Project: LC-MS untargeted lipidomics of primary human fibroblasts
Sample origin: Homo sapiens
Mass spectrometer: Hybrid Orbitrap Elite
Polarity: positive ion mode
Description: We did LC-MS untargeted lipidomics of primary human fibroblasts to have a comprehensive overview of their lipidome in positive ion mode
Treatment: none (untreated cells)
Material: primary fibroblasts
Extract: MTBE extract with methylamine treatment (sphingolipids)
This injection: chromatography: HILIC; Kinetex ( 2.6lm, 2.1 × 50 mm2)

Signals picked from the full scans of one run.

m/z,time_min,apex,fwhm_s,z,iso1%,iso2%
287.081,0.25,2.8e5,29,-,-,-
904.833,0.68,1.3e5,3,1,81,14
876.802,0.68,1.1e5,4,1,82,-
852.802,0.69,3.6e5,3,1,55,13
824.771,0.69,2.3e5,3,1,57,-
880.834,0.69,2.1e5,2,1,54,18
906.849,0.69,1.4e5,3,1,69,17
902.818,0.69,1.4e5,3,1,63,-
848.771,0.69,1.1e5,3,1,49,10
874.787,0.69,8.0e4,3,1,56,-
862.787,0.69,5.4e4,3,1,49,15
898.787,0.69,5.1e4,3,1,63,-
836.770,0.69,5.1e4,2,1,53,-
846.755,0.69,4.6e4,3,-,-,-
879.821,0.69,4.5e4,3,1,47,-
890.818,0.69,4.3e4,3,-,-,-
851.790,0.69,4.3e4,3,-,-,-
901.806,0.69,4.3e4,3,-,-,-
834.755,0.69,4.1e4,3,-,-,-
820.740,0.69,4.0e4,3,-,-,-
796.740,0.69,3.9e4,3,-,-,-
924.802,0.69,3.8e4,3,1,49,-
909.868,0.69,3.5e4,3,-,-,-
1351.374,0.69,3.2e4,3,-,-,-
721.508,0.70,7.4e5,3,1,47,7
708.512,0.70,3.5e5,3,1,42,9
758.223,0.70,3.3e5,4,1,42,31
832.241,0.70,1.9e5,3,1,57,37
736.543,0.70,1.1e5,3,1,41,13
906.260,0.70,8.5e4,3,1,67,39
1054.298,0.70,4.7e4,3,1,83,33
750.559,0.70,4.2e4,3,1,39,-
722.527,0.70,4.2e4,3,-,-,-
1128.317,0.70,4.1e4,3,-,-,-
980.279,0.70,4.0e4,4,1,69,55
660.426,0.70,3.7e4,3,-,-,-
1277.355,0.70,3.5e4,3,1,82,62
1202.336,0.70,3.4e4,2,1,99,82
680.481,0.72,6.4e6,3,1,46,10
403.233,0.72,3.0e6,2,-,-,-
663.454,0.72,2.9e6,3,1,44,8
632.395,0.72,7.7e5,3,1,39,6
684.204,0.72,4.2e5,3,1,42,26
615.369,0.72,3.8e5,3,1,33,-
610.184,0.72,3.7e5,3,1,32,17
361.222,0.72,3.1e5,4,-,-,-
536.165,0.72,2.9e5,3,1,20,14
1342.928,0.72,2.4e5,3,1,92,-
572.395,0.72,1.2e5,7,1,34,-
551.328,0.72,9.8e4,4,-,-,-
848.532,0.72,7.9e4,3,1,56,-
670.468,0.72,7.0e4,3,-,-,-
1206.811,0.72,6.2e4,2,1,68,-
642.437,0.72,5.2e4,3,-,-,-
612.163,0.72,4.4e4,4,-,-,-
1070.758,0.72,3.8e4,2,-,-,-
586.410,0.72,3.6e4,3,-,-,-
527.337,0.73,9.2e5,4,1,27,4
448.291,0.73,8.0e5,3,1,20,-
391.285,0.73,6.6e5,4,1,24,2
431.179,0.73,4.5e5,3,1,24,-
461.286,0.73,4.0e5,3,1,20,-
1082.707,0.73,3.7e5,3,1,64,24
343.212,0.73,2.4e5,4,1,13,-
425.215,0.73,2.2e5,3,-,-,-
568.355,0.73,1.7e5,3,1,31,-
484.306,0.73,1.1e5,3,1,30,-
654.332,0.73,1.0e5,3,1,24,-
585.390,0.73,9.0e4,4,1,41,-
476.322,0.73,8.7e4,3,1,23,-
462.306,0.73,7.6e4,3,-,-,-
490.337,0.73,6.1e4,3,-,-,-
405.237,0.73,3.3e4,4,-,-,-
361.222,0.75,2.3e6,2,1,18,-
404.236,0.75,1.9e6,4,1,6,-
279.159,0.75,1.0e6,3,1,16,-
378.249,0.75,8.9e5,3,1,16,2
329.160,0.75,8.6e5,3,1,17,-
544.364,0.75,8.4e5,4,1,28,4
420.259,0.75,3.9e5,3,1,21,-
406.280,0.75,3.2e5,2,-,-,-
259.154,0.75,1.7e5,3,-,-,-
269.139,0.75,1.1e5,3,-,-,-
273.097,0.75,9.9e4,4,-,-,-
403.237,0.75,9.5e4,3,-,-,-
205.086,0.75,9.5e4,3,-,-,-
780.475,0.75,9.3e4,3,-,-,-
403.239,0.75,8.3e4,3,-,-,-
403.226,0.75,8.3e4,3,-,-,-
958.633,0.75,6.9e4,2,-,-,-
435.360,0.75,6.1e4,3,-,-,-
319.191,0.75,6.0e4,6,1,28,-
504.498,0.75,5.4e4,3,-,-,-
311.258,0.75,5.0e4,3,-,-,-
456.259,0.75,4.1e4,3,-,-,-
904.542,0.76,1.4e5,3,-,-,-
339.180,0.76,1.3e5,3,-,-,-
991.555,0.76,1.3e5,3,1,65,19
379.248,0.76,1.1e5,4,1,17,-
358.186,0.76,9.4e4,3,-,-,-
321.170,0.76,8.8e4,3,-,-,-
1164.763,0.76,7.8e4,3,1,79,-
353.196,0.76,6.1e4,3,-,-,-
307.154,0.76,5.9e4,3,-,-,-
1028.646,0.76,5.5e4,4,1,69,-
325.165,0.76,5.4e4,3,-,-,-
405.227,0.76,4.9e4,4,-,-,-
293.139,0.76,4.7e4,3,-,-,-
391.212,0.76,4.6e4,3,-,-,-
335.186,0.76,4.5e4,3,-,-,-
484.254,0.76,4.2e4,3,-,-,-
419.242,0.76,4.0e4,3,-,-,-
423.238,0.76,3.3e4,3,-,-,-
485.290,0.77,9.2e6,4,1,0,4
486.293,0.77,2.9e6,3,1,14,1
986.600,0.77,2.1e6,4,1,65,17
543.343,0.77,1.3e6,3,1,27,3
342.279,0.77,1.0e6,2,-,-,-
318.279,0.77,9.5e5,4,-,-,-
298.309,0.77,8.1e5,3,-,-,-
530.348,0.77,4.5e5,4,1,23,3
296.294,0.77,4.3e5,5,-,-,-
337.201,0.77,3.9e5,4,1,18,-
507.272,0.77,3.3e5,4,1,22,-
316.155,0.77,2.0e5,3,1,16,-
558.379,0.77,1.9e5,3,-,-,-
302.139,0.77,1.5e5,3,-,-,-
351.180,0.77,1.2e5,4,-,-,-
467.279,0.77,1.1e5,6,1,32,-
330.170,0.77,7.2e4,3,-,-,-
299.258,0.77,4.0e4,8,-,-,-
898.568,0.77,3.4e4,3,-,-,-
502.317,0.79,1.2e7,3,1,0,5
503.320,0.79,3.9e6,3,1,15,-
267.172,0.79,7.2e5,3,1,10,-
529.327,0.79,1.6e5,4,1,22,-
211.110,0.79,1.4e5,3,-,-,-
382.405,0.79,5.3e4,3,-,-,-
523.245,0.79,4.5e4,4,1,33,-
397.259,0.79,3.5e4,5,-,-,-
236.113,0.79,3.4e4,3,-,-,-
298.310,0.80,8.8e6,5,-,-,-
346.311,0.80,2.1e6,3,1,24,2
287.237,0.80,3.4e5,4,1,11,-
639.582,0.80,1.9e5,3,1,32,-
348.326,0.80,1.6e5,3,1,21,-
311.237,0.80,1.6e5,3,-,-,-
308.222,0.80,1.3e5,12,-,-,-
372.326,0.80,1.3e5,3,1,22,-
234.185,0.80,9.2e4,5,-,-,-
374.342,0.80,9.0e4,3,-,-,-
370.311,0.80,8.5e4,3,-,-,-
643.614,0.80,8.0e4,3,-,-,-
222.185,0.80,7.6e4,5,-,-,-
269.227,0.80,6.6e4,3,-,-,-
248.201,0.80,6.6e4,4,-,-,-
334.311,0.80,5.8e4,4,-,-,-
313.253,0.80,5.4e4,4,-,-,-
260.201,0.80,5.0e4,3,-,-,-
203.180,0.80,4.8e4,4,-,-,-
293.227,0.80,4.5e4,3,-,-,-
659.551,0.80,4.4e4,3,-,-,-
354.373,0.80,4.0e4,3,-,-,-
352.358,0.80,3.8e4,4,-,-,-
296.295,0.81,1.2e7,4,1,21,2
318.279,0.81,6.9e6,3,1,23,2
593.599,0.81,4.6e6,3,1,41,1
595.614,0.81,4.6e6,3,1,41,2
299.314,0.81,3.8e6,4,1,4,-
344.295,0.81,3.0e6,3,1,24,1
294.280,0.81,1.9e6,3,1,15,7
591.583,0.81,1.4e6,3,1,27,-
320.295,0.81,1.3e6,2,1,19,-
615.583,0.81,1.1e6,2,1,26,6
613.568,0.81,6.8e5,3,1,23,-
316.264,0.81,6.5e5,3,1,18,10
587.551,0.81,4.8e5,3,1,30,-
324.326,0.81,2.7e5,3,1,11,-
322.310,0.81,2.6e5,3,1,19,-
641.599,0.81,2.5e5,3,1,37,-
589.567,0.81,2.0e5,2,-,-,-
326.342,0.81,1.3e5,4,-,-,-
220.170,0.81,9.0e4,4,-,-,-
236.201,0.81,8.7e4,4,-,-,-
611.551,0.81,7.5e4,3,1,45,-
208.170,0.81,6.5e4,4,-,-,-
619.613,0.81,6.0e4,4,-,-,-
210.185,0.81,4.8e4,7,-,-,-
332.280,0.81,4.0e4,3,-,-,-
356.364,0.81,4.0e4,3,-,-,-
224.201,0.81,3.3e4,11,-,-,-
270.279,0.83,3.4e7,2,1,0,-
567.583,0.83,8.5e6,3,1,38,4
539.551,0.83,7.4e6,3,1,35,3
271.283,0.83,6.0e6,3,-,-,-
565.567,0.83,5.1e6,3,1,37,-
282.279,0.83,3.0e6,2,1,21,1
268.264,0.83,2.6e6,3,1,6,6
294.279,0.83,2.2e6,3,1,13,6
551.551,0.83,1.8e6,2,1,21,3
